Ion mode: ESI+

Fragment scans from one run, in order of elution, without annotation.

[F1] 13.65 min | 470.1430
above 50% of base peak	406.1180
15-50%	470.1383
below 15%	390.0762 388.0967 364.1041 334.0160 305.9843 292.9808 266.9786 207.0084 197.9461 183.9966 168.0004 166.9850 165.9846 116.0579 105.0735 82.0659

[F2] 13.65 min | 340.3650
above 50% of base peak	340.3626
15-50%	102.0954 88.0809
below 15%	305.9799 214.2189 172.1713 154.9991 149.1231 144.0860 121.1118 121.1038 100.0786 97.1052 89.0820 88.0674 83.0869 79.0587 74.0635

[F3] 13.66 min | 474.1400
above 50% of base peak	406.1142
15-50%	407.1170
below 15%	409.1137 408.1131 390.0845 388.1006 364.1021 334.0200 320.0045 306.9952 305.9884 292.9776 290.9965 266.9777 224.9659 183.9922 141.9819 69.0365

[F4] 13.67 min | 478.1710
above 50% of base peak	446.1464
15-50%	447.1493 390.0842 305.9880 292.9783
below 15%	448.1431 409.1132 404.0967 376.0671 362.0526 348.0346 334.0191 320.0020 306.9942 293.9865 291.9747 252.9604 169.9792

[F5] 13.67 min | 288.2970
above 50% of base peak	106.0905 88.0782
15-50%	288.2934 70.0674
below 15%	271.2812 270.3038 270.2816 216.9936 205.0281 196.0146 186.0172 179.0031 157.0598 142.9989 103.0973 102.0964 85.1074 83.0507

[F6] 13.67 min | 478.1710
above 50% of base peak	446.1460
15-50%	448.1440 447.1488 390.0829 305.9874 292.9807
below 15%	409.1142 404.0960 376.0684 362.0518 348.0347 334.0181 320.0013 306.9908 293.9850 291.9726 252.9596 250.9477

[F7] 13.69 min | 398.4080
above 50% of base peak	230.2533
15-50%	212.2416
below 15%	380.3988 231.2547 214.1934 213.2457 213.1912 212.2020 95.0891

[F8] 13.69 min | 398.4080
above 50% of base peak	230.2531
15-50%	212.2432
below 15%	231.2554 213.2469 213.1915 95.0895 85.1053

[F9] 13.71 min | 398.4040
above 50% of base peak	230.2530
15-50%	231.2505 212.2438
below 15%	380.4066 213.2382 213.1904 149.0306 142.0622 95.0893 93.0743 85.1061

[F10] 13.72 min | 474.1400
above 50% of base peak	406.1122
15-50%	407.1152
below 15%	408.1095 390.0845 388.1031 364.1016 320.0019 306.9934 305.9881 292.9785 266.9758 224.9624 141.9798

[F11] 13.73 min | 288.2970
above 50% of base peak	106.0896 88.0784 70.0695
below 15%	271.2761 270.2841 257.0085 248.9945 212.1439 207.0002 206.0058 195.1068 185.0334 148.0965 130.0667 129.0713 105.0338 102.0944 85.1013

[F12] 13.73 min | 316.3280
above 50% of base peak	316.3235 106.0891 88.0786
15-50%	238.1116 102.0969 91.0584 70.0683
below 15%	266.9795 263.2666 245.1413 232.1163 199.1288 183.1771 182.0646 141.0784 121.1092 117.0702 109.1051

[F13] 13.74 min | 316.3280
above 50% of base peak	316.3274 106.0888 88.0781 70.0669
15-50%	152.0476 102.0921
below 15%	300.3181 298.3148 224.9659 168.0780 136.0331 135.0762 122.0650 119.0886 107.0929 95.0887 95.0635 85.1034

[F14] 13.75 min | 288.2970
above 50% of base peak	106.0910 88.0781
15-50%	288.2967 70.0687
below 15%	270.2848 211.0102 206.9935 186.1001 166.9783 159.9727 148.0900 141.9807 109.0532 107.0916 107.0684 93.0724 79.0583 71.0873

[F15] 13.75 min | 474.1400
above 50% of base peak	406.1140
15-50%	407.1173
below 15%	408.1107 392.0943 390.0874 388.1009 364.0996 334.0201 320.0028 305.9828 292.9803 291.0034 266.9778 252.9621 224.9665 183.9926 141.9810 69.0366

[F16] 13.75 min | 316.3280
above 50% of base peak	106.0877 88.0768
15-50%	316.3326 298.3151 85.1054
below 15%	299.3286 261.1487 242.1436 197.1223 174.0980 173.0613 151.0302 112.9441 112.0096 109.1025 90.0882 71.0862 70.0704

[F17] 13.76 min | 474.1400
above 50% of base peak	406.1152
15-50%	407.1187
below 15%	434.1377 408.1102 392.0950 390.0856 388.0977 364.1023 306.9954 305.9851 291.0016 266.9768 248.9666 230.9096 224.9587 183.9913 141.9831 89.0606

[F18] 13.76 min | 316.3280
above 50% of base peak	316.3276 106.0896 88.0791 70.0670
15-50%	298.3158 264.9843 107.0933 100.9523 93.0765 71.0870
below 15%	301.1030 299.3183 298.1343 141.9811 140.0501 123.0825 103.1050 102.0914

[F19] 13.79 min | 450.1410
above 50% of base peak	432.1305 305.9890 292.9793
15-50%	433.1319 348.0409 293.9856 291.9710 252.9581
below 15%	434.1300 376.0667 362.0505 334.0204 320.0075 306.9919 294.9745 220.9890 169.9768 141.9815

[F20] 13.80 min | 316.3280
above 50% of base peak	106.0889 88.0802
15-50%	316.3269 70.0679
below 15%	299.3234 274.0808 239.1654 176.9803 134.0808 132.0791 116.9897 109.1077 102.0921 99.0135 95.0910 85.1070 71.0892 57.0747

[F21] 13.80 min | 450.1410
above 50% of base peak	432.1307 305.9874 292.9805
15-50%	433.1328 293.9838 252.9585
below 15%	434.1274 376.0648 362.0491 348.0348 334.0174 320.0027 306.9932 294.9797 291.9730 251.9520 220.9884 169.9767

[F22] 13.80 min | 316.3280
above 50% of base peak	106.0902 88.0776
15-50%	106.0628 102.0944
below 15%	290.1970 259.0989 231.9932 218.0791 207.0069 191.9787 170.1044 158.1012 136.0477 91.0583 86.1075 86.0711 70.0720 67.0814

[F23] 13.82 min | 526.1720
above 50% of base peak	526.1730
below 15%	484.1606 483.1548 458.1405 456.1339 441.0653 440.0625 428.0582 427.0527 412.0270 390.0812 387.0368 355.0602 304.0493 221.0674 179.0576 177.0953 151.0242

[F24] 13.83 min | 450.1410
above 50% of base peak	432.1298 305.9875 292.9791
15-50%	434.1289 433.1331 293.9851 252.9603
below 15%	376.0680 362.0488 348.0353 334.0199 320.0038 306.9918 294.9775 291.9728 251.9545 220.9888 169.9749

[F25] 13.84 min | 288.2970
above 50% of base peak	106.0891 88.0791
15-50%	288.2940 270.2792 102.0943 70.0674
below 15%	252.9583 250.9747 248.9926 240.9523 222.9367 205.0199 194.9597 178.9646 107.0927 105.0700 89.0823 85.1040

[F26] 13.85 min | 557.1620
above 50% of base peak	557.1601
15-50%	472.0735 471.0883
below 15%	516.0616 471.0619 456.0875 438.1002 357.9180 330.9022 329.9022 282.9386 271.9885 270.9973 210.0380 200.0604 163.1528 121.1025 105.0775

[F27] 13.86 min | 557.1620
above 50% of base peak	557.1602
15-50%	472.0693 471.0748
below 15%	473.0639 432.1422 391.0803 343.9039 330.8995 328.8975 285.0339 226.2682 211.0274 209.0293 167.8889 163.1475 109.1070 107.0896 94.0694

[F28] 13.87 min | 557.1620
above 50% of base peak	557.1641 472.0705 471.0659
15-50%	517.0604 470.0730 330.9060 329.9106 315.9871 311.0559 298.9308 224.9445 95.0881
below 15%	515.4600 443.2879 331.1249 319.9332 168.0906 105.0757

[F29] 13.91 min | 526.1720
above 50% of base peak	526.1738
below 15%	483.1527 458.1475 456.1367 454.1539 441.0641 440.0601 428.0651 427.0550 390.0854 387.0326 355.0656 304.0502 221.0670 202.0891 177.0951 151.0368 151.0263

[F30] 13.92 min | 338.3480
above 50% of base peak	338.3497 83.0889
15-50%	107.0902 100.0772 97.1029 95.0870 93.0746 81.0730 79.0567 77.0406 69.0704
below 15%	121.1041 105.0724 94.0803 88.0806 86.0622 83.0525 67.0571
